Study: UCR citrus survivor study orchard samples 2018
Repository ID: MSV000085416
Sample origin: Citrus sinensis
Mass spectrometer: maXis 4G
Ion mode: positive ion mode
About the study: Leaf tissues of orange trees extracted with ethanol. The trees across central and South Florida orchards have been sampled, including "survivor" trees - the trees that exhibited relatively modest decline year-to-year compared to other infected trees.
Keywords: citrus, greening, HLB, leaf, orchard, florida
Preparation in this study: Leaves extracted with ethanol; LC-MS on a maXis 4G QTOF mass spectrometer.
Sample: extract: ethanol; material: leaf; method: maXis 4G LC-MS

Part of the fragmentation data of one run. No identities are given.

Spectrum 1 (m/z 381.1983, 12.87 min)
mass;Height
96.8621;11
121.0632;13
137.0577;14
183.0646;11
215.0296;11
237.1026;12
245.0814;14
257.0821;44
272.0993;19
313.1432;100
314.1416;15
315.1674;11
379.1685;18
379.2000;26

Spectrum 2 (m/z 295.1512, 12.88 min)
mass;Height
88.1142;10
115.0699;11
123.0415;17
140.9939;9
160.0330;18
181.0927;11
199.0822;9
205.9751;12
221.1184;16
235.1321;9
252.0782;10
293.1386;14
293.1833;12
295.1541;100

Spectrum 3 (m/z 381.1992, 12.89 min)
mass;Height
123.0394;9
163.0709;9
230.0503;7
257.0806;23
258.0894;11
269.0865;6
271.0927;7
313.0932;5
313.1463;100
314.1423;5
321.1333;7
350.0558;5
379.1767;10
379.2072;12

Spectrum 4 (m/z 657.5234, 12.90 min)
mass;Height
93.0685;4
232.1567;4
239.1144;4
287.1652;6
334.1071;5
531.4282;4
654.3036;4
654.4404;8
655.3386;5
655.4166;4
655.4800;5
655.5204;15
655.5958;5
657.5189;100

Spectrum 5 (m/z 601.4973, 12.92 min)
mass;Height
95.0850;6
221.1557;5
249.1114;5
344.2770;4
345.1774;4
346.2540;5
363.3079;5
365.2418;4
511.2627;4
518.2361;4
599.4565;7
599.4991;15
599.5346;12
601.4972;100

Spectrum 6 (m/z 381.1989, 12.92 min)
mass;Height
121.0578;6
203.0310;7
243.0655;8
257.0782;20
259.0954;8
271.0961;20
297.1070;6
313.1424;100
314.1442;10
321.1667;7
325.1241;6
379.1439;8
379.1758;15
379.2496;8

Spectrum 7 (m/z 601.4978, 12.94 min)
mass;Height
137.0546;6
156.0797;6
157.9949;5
206.9942;5
237.1224;6
243.1693;10
316.1163;5
341.1522;7
430.2169;5
455.3504;4
599.3936;6
599.4980;6
599.5551;6
601.4963;100

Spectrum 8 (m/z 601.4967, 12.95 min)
mass;Height
237.1157;4
239.1258;4
240.1283;4
240.2499;4
243.1731;4
244.2028;4
263.1333;4
295.1222;4
310.1258;5
532.4371;5
599.2941;9
599.3453;5
599.4755;11
601.4968;100

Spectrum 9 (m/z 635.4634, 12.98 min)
mass;Height
121.1021;5
123.0377;5
237.1041;4
335.2560;5
337.2741;4
351.1778;4
409.3192;4
461.2288;5
561.2876;5
633.1623;7
633.3890;7
633.4397;7
633.5401;4
635.4642;100

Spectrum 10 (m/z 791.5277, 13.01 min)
mass;Height
139.0751;10
175.1289;6
221.1326;6
363.2094;7
497.2056;7
535.2853;12
667.5339;12
760.5792;6
787.4725;10
787.6092;12
788.7026;8
789.5485;64
789.6179;17
791.5312;100

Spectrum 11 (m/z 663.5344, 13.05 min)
mass;Height
237.1150;7
331.2685;11
395.1712;13
404.2010;8
463.3547;100
464.3620;28
523.2147;7
660.4738;14
660.5145;13
661.3337;17
661.4680;48
661.5408;17
661.9639;15
663.5348;58

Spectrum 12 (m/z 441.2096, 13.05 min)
mass;Height
84.0122;14
123.0420;44
183.0649;16
221.1156;14
237.1109;14
267.1172;16
311.1432;20
313.1480;17
335.1295;15
353.1974;14
365.1519;16
439.2298;41
439.3203;17
441.2092;100

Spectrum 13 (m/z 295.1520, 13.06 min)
mass;Height
93.0709;8
123.0400;8
158.9639;12
159.0796;9
179.0664;9
179.1102;13
195.0954;9
205.0710;10
235.0923;9
237.1102;13
266.0660;10
277.1327;8
293.1299;10
295.1532;100

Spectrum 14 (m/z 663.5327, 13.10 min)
mass;Height
188.1507;9
207.1009;11
243.1570;10
463.3522;100
464.3549;58
465.3638;11
608.4263;15
660.4401;12
660.9662;8
661.3755;11
661.4641;28
661.5332;30
661.9731;45
663.5346;77

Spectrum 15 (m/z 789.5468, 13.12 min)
mass;Height
123.0434;11
179.0936;8
179.1418;9
225.0225;8
261.2211;9
281.1414;10
328.2874;8
519.2926;19
645.4814;10
661.4958;8
786.5687;9
786.6235;11
787.4924;8
789.5495;100

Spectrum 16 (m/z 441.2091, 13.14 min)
mass;Height
80.0253;14
82.9476;17
123.0471;20
123.0822;16
150.0615;14
165.0529;23
219.1062;20
236.1311;19
251.1290;15
253.1388;24
254.9194;14
255.1226;16
439.1991;100
439.2237;74

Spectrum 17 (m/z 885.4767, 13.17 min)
mass;Height
164.1134;3
195.0930;4
211.9760;3
270.9858;6
288.9954;5
329.0260;6
330.0276;5
533.2480;3
605.2332;20
606.2451;5
607.2512;19
881.6079;4
883.6974;3
885.4773;100

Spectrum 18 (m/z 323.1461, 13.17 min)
mass;Height
169.0461;7
171.0789;6
183.0784;6
185.0592;11
197.0963;10
211.0824;13
239.0692;23
243.8928;8
265.0993;11
271.0998;15
281.0803;21
299.0951;8
321.1336;11
323.1478;100

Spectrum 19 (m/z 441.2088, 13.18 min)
mass;Height
123.0423;47
124.0462;20
173.0217;22
179.0651;32
180.1150;19
195.0985;27
237.1107;36
255.1168;23
265.1036;20
291.1596;19
311.1434;40
439.1970;86
439.2379;100
441.2140;67

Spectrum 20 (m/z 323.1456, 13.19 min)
mass;Height
165.0482;4
185.0547;6
211.0696;5
219.1761;5
227.0707;5
239.0699;6
271.0972;5
281.0774;29
282.0788;5
297.1236;6
299.0868;16
311.1284;5
321.1657;7
323.1486;100

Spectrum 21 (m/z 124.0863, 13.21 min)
mass;Height
115.9647;9
124.0863;100

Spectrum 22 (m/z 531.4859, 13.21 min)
mass;Height
137.0555;6
167.0184;5
179.0700;6
237.1064;8
253.1463;6
336.8041;6
381.7982;7
401.2818;5
408.7805;5
487.8164;8
529.2645;13
529.3537;9
529.4569;6
531.4874;100

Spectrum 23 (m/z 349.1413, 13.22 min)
mass;Height
171.1112;63
179.0705;60
181.0803;86
183.0587;50
191.1774;46
195.0949;50
235.0957;47
277.1447;47
281.1278;54
291.1524;87
294.1699;59
347.1462;100
347.1862;91
347.2628;64

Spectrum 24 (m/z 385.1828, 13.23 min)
mass;Height
94.0398;8
121.0628;23
123.0387;19
163.0703;8
164.0804;10
197.0755;9
225.0528;9
227.1342;9
237.1105;8
309.1638;8
315.1460;15
383.1711;32
383.2002;29
385.1830;100

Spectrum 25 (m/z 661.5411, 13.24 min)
mass;Height
109.1003;8
179.1427;22
237.1146;5
303.2676;9
304.2694;5
313.2690;7
331.2632;44
332.2749;7
349.2752;8
405.2938;6
463.3454;8
464.3502;7
659.5081;5
661.5432;100

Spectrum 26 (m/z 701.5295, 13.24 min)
mass;Height
79.0556;15
123.0419;12
286.2103;9
313.1592;10
371.2537;12
573.4899;35
575.5142;25
576.5212;13
577.5189;11
683.5240;29
684.5297;17
699.4307;10
699.5840;9
701.5362;100

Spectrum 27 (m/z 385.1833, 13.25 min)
mass;Height
121.0604;11
123.0441;27
137.0589;16
164.0808;10
197.0749;19
237.1085;17
253.1089;13
255.1217;27
272.0545;10
311.1514;32
327.1533;15
383.1643;36
383.2097;22
385.1812;100

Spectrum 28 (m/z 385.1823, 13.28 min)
mass;Height
95.0863;21
123.0402;46
137.0620;20
139.0351;23
164.0776;18
184.7914;20
197.0811;43
243.1774;17
253.1090;31
255.0877;19
255.1210;47
383.1573;21
383.1839;22
385.1812;100

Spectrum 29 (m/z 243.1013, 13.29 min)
mass;Height
122.1053;16
131.0481;31
175.0424;18
177.0552;16
185.0565;24
187.0431;21
188.0496;16
189.0561;100
190.0560;29
199.0714;19
200.0397;20
211.0792;32
213.0497;17
243.1049;73

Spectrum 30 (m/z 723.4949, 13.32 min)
mass;Height
135.1174;9
148.9973;84
149.1352;9
179.0667;9
335.2568;10
443.2619;9
595.4744;43
596.4692;23
599.5043;11
685.4378;13
709.5493;10
721.3770;11
721.4781;62
723.4962;100
